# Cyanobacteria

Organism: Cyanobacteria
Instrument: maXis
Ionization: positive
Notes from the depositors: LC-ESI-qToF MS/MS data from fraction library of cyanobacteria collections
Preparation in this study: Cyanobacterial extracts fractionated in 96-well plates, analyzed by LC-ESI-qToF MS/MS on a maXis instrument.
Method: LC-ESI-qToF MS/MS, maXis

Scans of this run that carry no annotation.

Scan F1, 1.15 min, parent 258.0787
178.945  100%
134.955  43%
196.957  24%
180.938  19%
256.263  13%
198.955  12%
179.963  12%
162.971  11%
195.963  10%
102.939  9%
134.983  9%
141.089  8%
164.962  8%
185.928  8%
87.959  8%
47.982  8%
179.097  8%
163.140  7%

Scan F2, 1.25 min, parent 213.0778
146.005  100%
137.001  95%
176.007  44%
106.999  24%
116.008  18%
97.992  14%
135.050  10%
138.105  8%
52.008  8%
141.976  7%
149.091  7%
154.954  7%
173.093  7%
179.105  7%
95.085  7%
137.999  7%
98.991  7%
130.008  7%

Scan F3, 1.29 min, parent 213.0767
137.000  100%
146.007  40%
176.007  29%
106.997  27%
116.004  20%
97.992  17%
137.028  11%
138.000  7%
177.005  7%
70.999  6%
177.169  6%
117.001  6%
130.046  6%
139.087  6%
136.977  6%
137.055  6%
152.080  6%
154.011  6%

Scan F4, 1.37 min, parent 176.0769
97.993  100%
106.998  97%
137.000  65%
116.005  58%
146.005  52%
98.991  17%
101.001  17%
138.000  11%
99.991  6%
100.074  6%
139.009  6%
108.994  6%
117.003  6%
147.007  6%
107.994  4%
125.010  4%

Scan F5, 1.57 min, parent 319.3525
162.972  100%
240.986  49%
180.981  28%
163.975  19%
239.018  8%
88.952  8%
164.971  7%
241.256  7%
259.006  7%
139.182  7%
241.985  7%
301.174  7%
136.974  7%
152.039  7%
198.993  7%
201.123  7%
279.079  7%
151.076  6%

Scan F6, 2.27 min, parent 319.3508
162.974  100%
240.987  56%
180.982  21%
164.968  11%
242.992  10%
163.973  10%
176.005  10%
258.997  8%
241.993  7%
123.889  6%
134.984  6%
144.953  6%
181.019  6%
179.961  6%
182.003  6%
234.138  6%
283.241  6%
161.133  5%

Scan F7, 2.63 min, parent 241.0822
162.973  100%
180.984  30%
166.095  10%
164.969  7%
151.037  7%
159.080  7%
136.046  6%
239.153  6%
221.973  6%
176.049  6%
197.942  6%
167.001  5%
179.080  5%
181.123  5%
179.026  5%
151.110  5%
171.032  5%
152.980  5%

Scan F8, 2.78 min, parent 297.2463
219.098  100%
220.099  15%
221.107  8%
237.111  7%
118.023  7%
174.986  7%
230.010  6%
227.071  6%
156.975  6%
282.015  6%
203.146  6%
209.001  6%
239.125  6%
267.119  5%
56.919  5%
141.053  5%
161.060  5%
105.072  5%

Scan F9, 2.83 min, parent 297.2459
219.098  100%
220.102  13%
295.146  12%
295.117  11%
237.113  9%
189.125  8%
277.143  7%
181.908  5%
178.095  5%
133.025  5%
131.138  5%
221.107  5%
265.101  4%
179.963  4%
247.118  4%
257.242  4%
221.045  4%
242.218  4%

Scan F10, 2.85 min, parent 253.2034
193.082  100%
159.117  47%
155.110  42%
195.140  42%
242.098  42%
251.185  38%
125.024  37%
176.030  37%
197.121  37%
157.100  36%
168.054  36%
177.133  36%
154.918  34%
203.055  34%
161.091  33%
125.064  33%
207.210  33%
209.117  32%

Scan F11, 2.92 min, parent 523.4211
407.132  100%
408.129  49%
241.105  25%
291.085  23%
352.114  22%
267.119  20%
389.123  20%
265.140  18%
323.078  18%
263.050  17%
305.099  17%
134.103  15%
275.091  15%
363.105  15%
266.096  15%
329.096  14%
283.099  14%
487.198  14%

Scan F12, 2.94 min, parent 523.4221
407.133  100%
505.205  50%
293.098  41%
267.124  27%
354.140  24%
287.089  24%
203.035  23%
521.231  22%
323.073  21%
408.130  21%
441.130  19%
307.145  15%
147.081  15%
352.184  14%
421.141  14%
294.100  13%
299.105  12%
209.036  12%

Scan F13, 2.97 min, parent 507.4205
505.206  100%
267.120  58%
265.140  50%
177.088  23%
489.208  21%
149.056  19%
363.139  19%
505.132  19%
247.128  18%
266.146  18%
429.184  18%
433.157  17%
446.191  15%
487.190  15%
267.155  15%
296.115  15%
427.171  15%
351.150  14%

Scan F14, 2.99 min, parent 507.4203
505.202  100%
265.137  41%
383.120  37%
267.120  34%
293.137  29%
309.095  23%
135.043  23%
266.138  20%
489.201  20%
295.153  18%
175.071  18%
141.058  17%
188.922  17%
178.100  17%
237.043  16%
229.117  16%
125.095  16%
215.144  16%

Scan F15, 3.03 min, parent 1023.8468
523.213  100%
293.099  18%
487.196  13%
524.220  12%
323.071  12%
407.130  12%
491.194  11%
631.272  9%
399.180  8%
488.197  7%
505.203  7%
381.117  6%
523.339  6%
525.215  6%
503.204  5%
587.154  5%
374.091  5%
519.261  5%

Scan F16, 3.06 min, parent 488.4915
255.119  100%
256.123  32%
413.266  19%
241.126  14%
231.109  12%
261.107  11%
195.115  11%
290.186  9%
453.218  9%
162.059  9%
207.054  9%
351.113  9%
360.194  9%
259.156  8%
414.293  8%
267.129  8%
263.131  8%
390.662  8%

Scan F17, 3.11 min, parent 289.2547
213.145  100%
229.123  88%
257.126  66%
211.130  54%
95.051  45%
135.080  37%
242.104  37%
131.083  36%
255.171  34%
287.090  31%
174.087  29%
157.100  29%
189.124  29%
246.083  28%
207.136  28%
163.074  27%
209.113  27%
287.153  26%

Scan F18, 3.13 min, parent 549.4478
489.208  100%
490.211  39%
547.209  20%
407.131  17%
491.213  12%
471.198  11%
199.118  9%
161.056  8%
531.224  8%
547.249  8%
143.081  8%
245.144  7%
189.122  7%
339.100  7%
289.135  7%
325.171  6%
251.120  6%
411.171  6%

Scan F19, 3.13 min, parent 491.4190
489.249  100%
489.212  93%
251.162  85%
255.124  82%
417.243  81%
489.306  80%
261.112  75%
384.650  74%
263.095  73%
433.233  67%
473.190  66%
355.114  64%
461.158  62%
447.177  59%
163.061  57%
378.120  57%
383.190  57%
190.136  55%

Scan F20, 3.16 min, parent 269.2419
267.119  100%
123.115  32%
201.059  29%
207.136  26%
215.183  21%
88.010  20%
221.083  20%
185.069  19%
250.110  19%
107.049  18%
242.094  18%
249.142  18%
123.047  18%
149.042  18%
95.087  17%
179.964  17%
183.096  17%
236.137  17%

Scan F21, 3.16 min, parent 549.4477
489.208  100%
490.214  43%
547.204  20%
547.238  16%
407.132  13%
471.204  10%
491.215  10%
123.076  10%
305.200  10%
329.094  9%
317.137  9%
275.177  9%
547.284  8%
220.141  8%
335.176  8%
241.265  8%
460.185  8%
204.148  7%

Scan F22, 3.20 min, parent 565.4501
505.205  100%
407.132  55%
506.209  39%
487.195  25%
408.132  25%
381.115  15%
293.100  12%
488.199  12%
421.147  8%
323.071  8%
389.115  6%
427.173  6%
275.087  6%
489.202  6%
507.206  5%
403.128  5%
263.049  5%
329.099  5%

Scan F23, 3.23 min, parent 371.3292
339.157  100%
201.088  38%
255.128  28%
369.161  27%
203.131  26%
310.187  25%
337.168  25%
273.107  24%
218.114  23%
237.120  22%
293.130  22%
295.163  21%
340.158  21%
211.047  20%
254.121  20%
332.126  20%
157.033  19%
164.080  19%

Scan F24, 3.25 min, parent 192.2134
119.048  100%
149.094  36%
91.053  28%
131.085  24%
105.068  24%
135.120  23%
93.069  21%
153.057  20%
120.042  20%
179.073  20%
160.039  18%
182.058  18%
133.100  17%
150.040  17%
152.078  17%
149.030  17%
168.057  17%
135.077  16%

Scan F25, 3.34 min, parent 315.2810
158.152  100%
159.157  16%
313.183  13%
313.211  11%
102.087  9%
161.093  8%
164.141  8%
162.974  8%
295.162  7%
191.028  6%
159.080  6%
183.081  6%
253.188  6%
145.128  6%
197.113  6%
278.202  5%
296.178  5%
227.061  5%

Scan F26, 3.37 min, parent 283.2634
281.137  100%
235.134  49%
203.103  22%
207.140  17%
267.155  13%
171.117  13%
145.100  12%
253.140  12%
223.139  11%
211.136  11%
225.161  11%
149.060  11%
214.139  10%
267.123  10%
281.272  10%
249.113  10%
212.084  9%
265.165  9%

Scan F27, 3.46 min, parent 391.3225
389.191  100%
389.230  82%
333.126  81%
268.110  61%
147.077  56%
167.085  52%
299.198  52%
287.157  48%
175.083  48%
171.004  44%
277.121  43%
355.158  42%
373.199  41%
193.082  39%
159.117  38%
341.206  38%
228.095  35%
315.074  35%

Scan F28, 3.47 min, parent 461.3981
377.183  100%
459.201  100%
385.206  92%
360.153  78%
244.095  74%
381.202  73%
139.012  69%
393.152  69%
123.081  63%
405.154  63%
151.077  61%
235.025  60%
421.199  60%
95.045  58%
44.996  56%
333.084  56%
370.165  56%
125.031  55%

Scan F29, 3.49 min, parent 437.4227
349.162  100%
435.233  58%
308.159  45%
199.113  38%
239.084  38%
325.166  37%
277.141  32%
254.110  32%
319.087  24%
259.091  22%
255.112  22%
309.158  21%
337.159  21%
419.246  21%
361.230  20%
256.140  20%
365.164  20%
301.070  19%

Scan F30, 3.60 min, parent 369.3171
243.102  100%
227.100  80%
309.144  80%
261.114  79%
190.095  78%
207.070  73%
255.085  66%
237.078  60%
191.067  53%
222.092  53%
240.086  52%
262.125  51%
169.067  50%
176.048  50%
293.136  50%
355.183  50%
239.088  50%
245.147  50%

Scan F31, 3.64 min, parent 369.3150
309.145  100%
267.132  78%
237.080  52%
241.105  44%
255.087  43%
135.080  39%
191.066  35%
314.178  35%
267.165  34%
211.112  33%
257.160  32%
265.142  31%
295.122  31%
291.191  31%
293.078  30%
175.106  30%
123.039  29%
151.034  27%

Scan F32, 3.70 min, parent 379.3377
319.091  100%
321.141  100%
302.118  69%
247.170  65%
169.103  64%
267.120  63%
167.029  62%
225.042  61%
285.192  61%
377.196  61%
133.098  60%
199.040  60%
292.170  60%
147.981  58%
285.225  58%
157.087  57%
162.970  57%
221.137  56%

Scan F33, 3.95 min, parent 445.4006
343.150  100%
253.119  85%
443.235  80%
443.201  75%
407.207  73%
173.128  59%
187.114  57%
221.096  57%
231.104  54%
137.058  53%
315.191  53%
315.134  52%
226.013  51%
136.119  50%
128.123  49%
344.140  49%
369.097  49%
171.115  48%

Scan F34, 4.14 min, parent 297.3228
263.162  100%
219.100  97%
295.226  90%
121.100  82%
154.993  70%
255.305  68%
277.102  68%
261.147  61%
126.102  60%
173.134  60%
157.086  59%
177.097  59%
240.991  59%
257.067  59%
81.872  58%
207.105  58%
223.113  58%
97.106  57%

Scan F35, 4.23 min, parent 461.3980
315.119  100%
316.124  25%
459.234  21%
443.200  20%
359.146  8%
444.204  5%
385.234  5%

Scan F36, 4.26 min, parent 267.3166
179.142  100%
249.184  88%
107.083  70%
183.115  66%
131.081  63%
265.179  61%
155.083  52%
96.009  48%
179.080  47%
211.150  46%
133.114  43%
141.091  41%
186.140  41%
115.056  40%
245.106  40%
105.076  39%
168.095  39%
185.132  39%

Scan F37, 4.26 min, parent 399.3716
109.101  100%
397.197  77%
229.123  69%
312.135  55%
235.165  51%
149.086  50%
288.139  50%
325.181  50%
81.952  49%
203.145  49%
155.084  48%
201.127  48%
211.153  45%
143.081  44%
217.119  42%
240.104  42%
265.068  42%
147.079  41%

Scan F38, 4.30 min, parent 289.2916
107.086  100%
286.305  95%
159.089  92%
149.055  78%
287.159  77%
271.166  70%
123.080  68%
233.080  68%
228.964  66%
137.127  62%
166.133  62%
121.066  61%
144.090  61%
124.014  59%
142.084  56%
154.037  56%
177.093  56%
285.306  56%

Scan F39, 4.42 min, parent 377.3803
375.237  100%
221.111  93%
375.210  92%
271.164  84%
287.125  74%
358.208  55%
235.180  54%
275.159  50%
252.074  47%
153.070  46%
155.086  46%
139.073  43%
125.985  42%
167.083  42%
235.068  42%
238.248  42%
200.111  40%
249.145  40%

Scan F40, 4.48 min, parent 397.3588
367.106  100%
308.094  95%
340.120  88%
368.111  56%
280.100  55%
307.089  35%
335.080  35%
306.081  31%
279.088  30%
296.124  27%
355.140  26%
281.105  25%
309.097  24%
341.124  23%
311.081  22%
339.112  22%
323.116  21%
357.209  19%

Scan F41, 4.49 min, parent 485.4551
325.192  100%
269.126  94%
354.182  86%
210.107  84%
353.177  74%
136.036  72%
258.286  71%
171.117  70%
424.042  66%
251.169  65%
465.269  65%
197.040  64%
331.198  64%
421.123  64%
388.126  61%
452.160  61%
483.273  61%
241.076  59%

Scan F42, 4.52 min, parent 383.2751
347.150  100%
325.209  89%
381.200  71%
381.260  71%
301.137  58%
319.128  54%
276.035  50%
275.120  47%
291.163  46%
227.110  45%
261.088  45%
289.177  44%
229.175  44%
245.051  44%
363.241  44%
233.156  42%
324.145  41%
140.077  40%

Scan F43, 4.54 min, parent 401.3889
109.100  100%
381.238  96%
205.080  91%
399.213  86%
110.104  81%
229.118  75%
399.128  69%
299.162  66%
201.123  62%
399.251  60%
382.241  59%
230.129  55%
356.145  53%
177.088  52%
159.075  51%
245.115  48%
202.131  47%
399.096  47%

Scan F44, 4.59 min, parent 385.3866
383.120  100%
325.215  70%
301.140  65%
383.213  53%
205.080  46%
307.196  46%
158.001  43%
183.079  42%
269.147  40%
220.105  33%
383.268  33%
327.298  32%
145.102  30%
189.897  30%
342.177  30%
356.168  30%
191.064  29%
308.793  29%

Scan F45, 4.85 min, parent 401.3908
399.210  100%
314.175  92%
399.239  87%
315.270  82%
317.139  76%
245.113  70%
373.673  68%
177.051  66%
179.078  66%
149.098  65%
348.153  65%
206.090  63%
308.088  62%
185.014  61%
271.166  61%
247.133  60%
390.102  60%
250.947  58%

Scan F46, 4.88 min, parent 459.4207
203.102  100%
177.087  96%
359.146  85%
219.062  60%
411.211  45%
399.216  42%
317.096  40%
341.139  37%
333.128  36%
261.067  35%
245.108  32%
301.102  28%
178.097  28%
340.087  27%
457.251  27%
119.086  24%
219.104  24%
289.103  24%

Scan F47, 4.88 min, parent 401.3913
219.092  100%
177.081  77%
340.161  60%
231.075  58%
314.188  57%
355.192  57%
204.115  56%
399.719  56%
106.075  54%
334.147  53%
318.123  52%
310.178  51%
364.180  51%
305.138  50%
157.104  49%
285.166  49%
130.059  48%
223.057  48%

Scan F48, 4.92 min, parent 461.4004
359.147  100%
459.233  89%
317.096  39%
301.105  38%
315.122  37%
429.183  30%
219.067  29%
341.138  26%
361.155  24%
360.155  23%
332.124  21%
250.084  19%
193.043  18%
444.200  18%
261.073  17%
363.182  17%
193.071  17%
149.019  16%

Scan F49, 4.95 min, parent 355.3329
279.192  100%
325.181  77%
353.226  39%
282.117  38%
353.191  31%
253.091  27%
336.205  27%
253.041  25%
275.069  25%
299.161  25%
183.986  25%
326.196  25%
220.931  24%
149.061  24%
155.105  24%
273.136  24%
210.092  23%
293.203  23%

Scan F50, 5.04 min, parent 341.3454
323.198  100%
277.178  77%
339.189  42%
137.058  30%
147.115  26%
324.198  25%
145.104  22%
138.069  20%
159.118  19%
248.968  18%
301.218  18%
305.201  18%
179.059  17%
215.053  17%
308.163  17%
183.065  17%
192.093  17%
225.077  17%

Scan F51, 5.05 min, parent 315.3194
313.172  100%
305.143  50%
307.163  48%
283.221  47%
129.169  45%
207.071  42%
240.134  41%
293.926  40%
61.887  39%
187.060  39%
128.056  39%
272.153  39%
275.204  36%
164.793  35%
109.101  34%
171.116  34%
289.149  34%
119.084  33%

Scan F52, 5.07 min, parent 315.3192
313.174  100%
235.134  29%
135.116  24%
275.161  22%
207.143  22%
130.077  21%
156.113  20%
133.100  20%
135.077  20%
241.001  19%
284.116  19%
201.141  19%
91.056  18%
297.316  18%
265.186  18%
121.077  18%
171.121  18%
282.211  18%

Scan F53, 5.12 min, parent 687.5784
600.292  100%
627.280  59%
601.293  59%
583.293  55%
569.278  54%
539.261  40%
628.270  39%
555.301  38%
641.297  33%
610.268  32%
602.303  31%
609.273  31%
537.253  31%
357.231  29%
484.300  27%
670.308  26%
581.292  26%
307.152  25%

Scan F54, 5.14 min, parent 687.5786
600.294  100%
583.290  59%
627.283  54%
601.290  52%
537.254  51%
499.231  39%
669.300  36%
584.289  36%
609.266  36%
599.277  35%
628.274  35%
482.266  29%
643.311  28%
456.250  27%
640.270  27%
556.304  27%
670.298  26%
671.285  26%

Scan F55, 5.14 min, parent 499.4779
210.109  100%
202.079  87%
353.179  87%
284.112  71%
192.103  68%
419.211  63%
165.064  60%
263.995  60%
211.120  59%
430.278  59%
497.293  59%
212.122  57%
326.200  57%
441.165  57%
269.130  55%
235.931  54%
285.113  54%
267.199  52%

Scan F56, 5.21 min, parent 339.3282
175.149  100%
337.176  91%
157.102  82%
53.063  67%
273.093  66%
273.199  63%
109.099  62%
136.076  61%
337.253  61%
291.197  60%
301.224  60%
223.968  57%
163.071  56%
191.042  56%
231.100  56%
167.101  55%
323.187  55%
115.056  54%

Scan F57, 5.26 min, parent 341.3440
339.194  100%
323.197  84%
338.209  35%
339.253  35%
324.200  32%
301.221  30%
173.132  25%
210.055  25%
265.178  24%
173.819  23%
161.095  23%
289.885  23%
321.143  23%
232.066  21%
252.087  21%
270.162  21%
201.973  20%
263.137  20%

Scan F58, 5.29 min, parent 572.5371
313.149  100%
321.207  61%
306.141  60%
235.132  58%
492.190  58%
172.091  57%
359.239  56%
476.239  54%
495.130  53%
376.195  52%
383.123  52%
427.173  52%
342.206  51%
459.296  51%
132.096  49%
415.244  49%
137.092  48%
152.009  48%

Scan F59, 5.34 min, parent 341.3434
277.180  100%
278.181  43%
137.058  40%
339.218  24%
249.183  20%
323.210  19%
147.112  16%
161.093  15%
109.062  14%
273.113  12%
160.180  12%
283.085  11%
143.138  11%
95.083  10%
279.188  10%
315.225  10%
136.092  10%
202.978  10%

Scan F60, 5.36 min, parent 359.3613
277.178  100%
357.201  87%
230.126  84%
357.238  81%
271.138  77%
190.094  63%
232.175  60%
141.067  57%
137.060  56%
189.085  55%
323.218  52%
315.187  48%
231.131  44%
339.200  42%
279.181  37%
150.096  36%
191.078  35%
243.143  35%

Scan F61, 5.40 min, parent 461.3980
399.213  100%
359.146  55%
459.235  47%
339.193  26%
400.214  26%
340.196  15%
332.119  12%
341.141  12%
303.120  11%
401.218  9%
429.189  9%
219.058  8%
443.206  8%
287.125  7%
317.095  7%
193.120  7%
327.117  7%
431.213  6%

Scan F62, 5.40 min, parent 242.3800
196.091  100%
113.094  47%
162.972  46%
223.207  46%
196.119  45%
199.093  44%
223.094  44%
201.105  37%
123.043  36%
147.057  36%
187.083  36%
210.124  36%
211.103  36%
154.044  33%
197.183  33%
177.127  31%
203.088  31%
164.041  30%

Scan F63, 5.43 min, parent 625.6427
165.093  100%
224.153  98%
327.161  96%
407.178  95%
500.102  95%
334.825  91%
169.051  89%
498.070  89%
132.035  87%
389.118  87%
427.182  87%
79.019  84%
347.149  84%
359.224  80%
508.175  80%
393.242  78%
475.180  78%
205.084  76%

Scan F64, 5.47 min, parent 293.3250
160.132  100%
291.193  62%
109.062  42%
273.221  37%
263.143  27%
106.004  26%
275.197  26%
95.085  25%
148.082  24%
155.056  23%
214.115  22%
116.061  22%
183.103  21%
187.110  21%
233.116  21%
173.095  21%
238.107  21%
139.012  21%

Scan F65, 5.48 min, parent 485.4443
425.229  100%
423.212  40%
426.233  37%
424.214  27%
365.202  12%
427.237  10%
263.132  8%
90.051  7%
317.899  7%
451.246  7%
229.150  7%
233.046  7%
151.078  6%
366.199  6%
425.366  6%
141.070  6%
153.058  6%
209.133  6%

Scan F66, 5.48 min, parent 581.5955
301.174  100%
279.189  40%
579.356  39%
271.141  32%
257.135  31%
309.204  30%
209.130  28%
291.204  28%
299.205  28%
302.178  28%
341.106  28%
147.115  27%
304.167  26%
181.996  26%
186.966  26%
261.162  26%
322.192  25%
303.172  24%

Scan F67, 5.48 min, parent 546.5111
279.191  100%
295.158  14%
263.131  12%
293.209  11%
275.195  10%
481.263  9%
265.113  9%
287.137  9%
280.195  8%
385.175  7%
133.105  7%
292.196  7%
294.210  7%
323.117  7%
337.167  7%
281.096  6%
543.288  6%
389.161  6%

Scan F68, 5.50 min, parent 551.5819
279.191  100%
295.158  91%
263.132  69%
281.143  47%
313.167  44%
293.207  43%
280.195  28%
296.161  21%
251.131  20%
294.212  15%
282.143  11%
299.158  11%
264.129  11%
314.173  8%
297.156  8%
281.195  8%
537.374  7%
217.125  7%

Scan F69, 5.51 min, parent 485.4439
425.228  100%
426.232  28%
423.213  27%
281.143  10%
311.174  9%
365.206  8%
424.218  7%
155.083  7%
228.112  6%
238.181  6%
174.123  6%
483.234  6%
187.118  6%
324.665  6%
227.109  5%
191.061  5%
153.065  5%
195.115  5%

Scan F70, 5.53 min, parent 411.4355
156.038  100%
169.045  50%
240.134  46%
269.137  43%
255.117  35%
373.168  35%
393.265  32%
281.141  28%
301.172  28%
272.119  23%
211.092  23%
253.102  22%
239.127  21%
135.119  19%
241.140  19%
303.162  18%
323.132  17%
170.064  16%

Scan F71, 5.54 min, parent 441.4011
381.205  100%
382.207  32%
383.211  5%

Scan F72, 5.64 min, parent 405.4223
403.245  100%
371.220  30%
317.137  26%
231.133  23%
274.150  23%
219.093  22%
287.159  22%
132.096  20%
398.174  20%
189.110  19%
268.131  19%
186.137  18%
341.095  18%
366.189  18%
243.069  17%
294.131  17%
204.113  17%
109.097  17%

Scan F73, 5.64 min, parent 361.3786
359.221  100%
328.238  45%
181.103  44%
155.111  43%
215.147  43%
327.064  41%
157.097  40%
235.147  40%
163.036  38%
239.143  38%
341.179  37%
158.109  37%
281.026  37%
111.040  36%
188.143  36%
197.129  36%
237.082  36%
323.171  35%

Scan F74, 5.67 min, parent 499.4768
365.207  100%
433.240  97%
434.265  97%
304.240  87%
117.073  83%
359.182  82%
439.296  82%
457.302  82%
251.067  80%
464.290  80%
144.092  78%
192.099  78%
312.082  78%
325.200  78%
210.106  77%
231.100  77%
193.124  75%
226.956  75%
